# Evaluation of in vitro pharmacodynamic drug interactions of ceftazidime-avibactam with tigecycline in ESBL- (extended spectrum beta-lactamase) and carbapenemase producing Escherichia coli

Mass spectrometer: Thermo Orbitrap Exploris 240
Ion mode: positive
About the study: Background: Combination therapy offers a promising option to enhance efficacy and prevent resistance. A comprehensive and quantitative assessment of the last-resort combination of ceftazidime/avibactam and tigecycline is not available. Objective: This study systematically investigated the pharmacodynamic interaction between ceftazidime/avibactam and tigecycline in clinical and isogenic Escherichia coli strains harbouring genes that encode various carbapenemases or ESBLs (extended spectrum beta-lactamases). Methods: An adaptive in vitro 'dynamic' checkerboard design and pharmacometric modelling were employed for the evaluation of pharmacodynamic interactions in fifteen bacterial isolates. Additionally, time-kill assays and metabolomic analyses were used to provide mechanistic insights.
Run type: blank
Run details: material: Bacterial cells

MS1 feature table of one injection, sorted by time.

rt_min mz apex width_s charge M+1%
0.60 110.057 3.5e4 14 - -
0.61 197.165 4.0e4 7 - -
0.61 200.128 3.9e4 12 - -
0.61 367.201 3.3e4 11 - -
0.63 582.592 6.9e4 38 - -
0.64 76.039 7.3e5 13 - -
0.67 802.275 2.0e5 5 - -
0.67 686.182 1.6e5 6 - -
0.67 810.277 1.2e5 5 - -
0.69 708.510 1.7e6 6 1 44
0.69 537.149 1.2e6 5 1 39
0.69 788.295 9.8e5 5 1 30
0.69 519.138 9.4e5 5 1 39
0.69 429.088 8.2e5 5 1 27
0.69 758.221 5.7e5 6 - -
0.69 654.331 5.3e5 4 1 39
0.69 684.202 4.8e5 5 1 60
0.69 685.435 4.7e5 5 1 34
0.69 611.167 4.3e5 5 1 41
0.69 356.068 4.1e5 5 - -
0.69 224.063 3.8e5 5 - -
0.69 357.066 3.7e5 5 - -
0.69 778.515 3.7e5 6 1 50
0.69 299.061 3.5e5 5 - -
0.69 642.210 3.2e5 5 1 51
0.69 69.800 3.0e5 5 - -
0.69 281.050 2.9e5 4 - -
0.69 593.157 2.8e5 5 - -
0.69 707.490 2.8e5 6 - -
0.69 637.304 2.7e5 4 - -
0.69 748.541 2.7e5 5 - -
0.69 568.191 2.7e5 5 1 39
0.69 649.123 2.6e5 5 1 41
0.69 503.107 2.6e5 6 1 46
0.69 656.225 2.5e5 6 1 37
0.69 721.505 2.4e5 5 - -
0.69 760.264 2.4e5 5 - -
0.69 228.417 2.3e5 6 - -
0.69 716.228 2.2e5 5 1 57
0.69 420.332 2.0e5 4 - -
0.69 736.542 2.0e5 5 1 48
0.69 78.024 1.9e5 4 - -
0.69 701.408 1.9e5 5 1 44
0.69 723.141 1.8e5 6 - -
0.69 687.181 1.8e5 4 - -
0.69 575.105 1.8e5 6 1 57
0.69 730.243 1.6e5 6 1 62
0.69 308.025 1.6e5 4 - -
0.69 760.198 1.5e5 4 1 74
0.69 667.176 1.5e5 5 - -
0.69 790.246 1.4e5 4 3 100
0.69 694.494 1.4e5 6 - -
0.69 322.077 1.4e5 5 - -
0.69 764.573 1.3e5 3 - -
0.69 559.131 1.1e5 4 - -
0.69 583.206 9.5e4 4 - -
0.69 359.028 8.4e4 5 - -
0.69 647.457 7.5e4 5 - -
0.70 485.289 1.4e6 5 1 31
0.70 338.341 1.2e6 5 1 21
0.70 502.316 1.1e6 5 1 31
0.70 297.082 7.9e5 5 - -
0.70 463.130 7.7e5 6 1 33
0.70 312.326 7.3e5 5 1 18
0.70 530.347 6.5e5 5 1 30
0.70 759.221 4.8e5 5 1 74
0.70 394.353 4.7e5 6 - -
0.70 228.196 4.6e5 9 - -
0.70 452.394 3.1e5 5 - -
0.70 702.535 3.1e5 4 - -
0.70 408.368 2.8e5 6 - -
0.70 584.473 2.8e5 5 1 32
0.70 248.059 2.7e5 6 - -
0.70 226.180 2.6e5 5 - -
0.70 523.245 2.3e5 5 - -
0.70 832.239 2.1e5 5 1 57
0.70 149.045 2.1e5 5 - -
0.70 507.271 2.1e5 4 - -
0.70 480.157 2.0e5 4 - -
0.70 464.358 1.9e5 5 - -
0.70 600.352 1.8e5 4 - -
0.70 672.525 1.6e5 5 - -
0.70 298.081 1.5e5 4 - -
0.70 299.079 1.4e5 4 - -
0.70 244.191 1.4e5 5 - -
0.70 167.055 1.4e5 5 - -
0.70 582.207 1.3e5 6 - -
0.70 209.153 1.2e5 4 - -
0.70 508.457 1.2e5 5 - -
0.70 668.176 1.0e5 4 - -
0.70 337.201 1.0e5 4 - -
0.70 741.194 9.7e4 4 - -
0.70 784.526 9.3e4 4 - -
0.70 73.046 9.0e4 5 - -
0.70 173.132 6.5e4 5 - -
0.72 468.389 9.4e5 5 1 27
0.72 424.363 8.7e5 4 1 21
0.72 512.415 8.2e5 5 1 30
0.72 482.405 7.7e5 6 1 28
0.72 556.441 7.6e5 5 1 28
0.72 438.379 7.5e5 5 1 24
0.72 526.431 7.1e5 5 1 34
0.72 570.457 6.1e5 5 1 38
0.72 600.467 5.6e5 5 1 31
0.72 614.483 5.1e5 5 1 32
0.72 380.337 5.0e5 5 - -
0.72 658.509 4.1e5 5 1 55
0.72 363.310 4.1e5 4 - -
0.72 644.493 4.1e5 5 1 32
0.72 319.284 3.2e5 5 - -
0.72 496.420 2.8e5 5 1 38
0.72 688.519 2.8e5 5 - -
0.72 540.446 2.7e5 7 1 35
0.72 377.326 2.6e5 4 - -
0.72 746.561 1.9e5 5 - -
0.72 732.546 1.8e5 5 - -
0.72 452.519 1.7e5 5 - -
0.72 628.498 1.7e5 5 - -
0.72 333.300 1.6e5 5 - -
0.72 350.326 1.2e5 5 - -
0.72 470.350 1.2e5 5 - -
0.72 716.551 1.2e5 4 - -
0.72 466.410 1.0e5 4 - -
0.72 834.613 8.9e4 5 - -
0.72 364.342 8.9e4 4 - -
0.72 514.376 7.8e4 5 - -
0.73 191.179 4.6e5 5 - -
0.73 504.323 4.0e5 5 - -
0.73 332.279 3.3e5 4 - -
0.73 122.083 2.9e5 3 - -
0.73 532.355 2.0e5 6 - -
0.73 297.242 1.7e5 5 - -
0.73 376.305 1.1e5 5 - -
0.73 122.077 9.2e4 7 - -
0.73 353.209 9.1e4 4 - -
0.73 317.149 5.7e4 23 - -
0.75 171.138 3.3e5 5 - -
0.75 135.117 1.4e5 5 - -
0.75 360.311 1.3e5 4 - -
0.75 277.201 1.1e5 4 - -
0.75 337.235 9.0e4 4 - -
0.75 382.280 7.1e4 5 - -
0.76 387.193 1.5e5 4 - -
0.76 181.097 1.4e5 54 - -
0.76 298.346 1.3e5 5 - -
0.76 368.425 1.2e5 4 - -
0.76 442.337 1.1e5 4 - -
0.76 360.362 8.0e4 18 - -
0.76 340.223 4.5e4 8 - -
0.78 116.074 1.7e5 5 - -
0.78 384.295 9.4e4 4 - -
0.78 338.207 5.7e4 4 - -
0.78 76.076 4.8e4 25 - -
0.78 258.189 4.6e4 10 - -
0.80 309.227 5.8e5 5 - -
0.80 284.331 1.9e5 5 - -
0.80 101.060 1.0e5 15 - -
0.80 92.110 4.6e4 7 - -
0.81 281.295 9.5e4 6 - -
0.81 200.164 5.5e4 7 - -
0.81 400.378 4.7e4 5 - -
0.83 76.039 7.0e5 7 - -
0.83 251.185 5.7e5 4 - -
0.83 295.211 8.7e4 4 - -
0.83 228.268 6.8e4 4 - -
0.83 239.114 3.8e4 7 - -
0.84 258.279 1.4e5 7 - -
0.84 253.263 1.2e5 6 - -
0.84 186.149 9.0e4 36 - -
0.84 356.254 4.6e4 32 - -
0.84 224.128 4.5e4 7 - -
0.84 216.106 3.5e4 4 - -
0.86 358.368 2.7e5 6 1 30
0.86 385.378 1.5e5 6 1 31
0.86 369.384 1.1e5 6 - -
0.86 430.389 1.1e5 5 - -
0.86 172.133 7.8e4 19 - -
0.86 239.248 5.5e4 4 - -
0.86 241.118 3.8e4 6 - -
0.87 214.253 2.9e5 7 - -
0.87 300.289 1.3e5 5 - -
0.87 314.217 7.4e4 4 - -
0.87 527.849 5.9e4 9 - -
0.87 196.108 4.9e4 53 - -
0.87 256.263 4.8e4 6 - -
0.87 134.071 4.5e4 6 - -
0.87 122.062 4.4e4 21 - -
0.89 242.284 4.4e5 6 1 21
0.89 652.410 2.3e5 5 - -
0.89 330.336 1.5e5 6 - -
0.89 402.358 1.2e5 5 - -
0.89 696.436 1.0e5 4 - -
0.89 200.237 8.5e4 5 - -
0.89 103.058 4.3e4 27 - -
0.89 268.165 4.2e4 9 - -
0.89 259.111 3.8e4 7 - -
0.89 236.128 3.3e4 7 - -
0.90 564.358 1.2e6 5 1 28
0.90 60.044 1.1e6 8 - -
0.90 272.258 5.8e5 5 - -
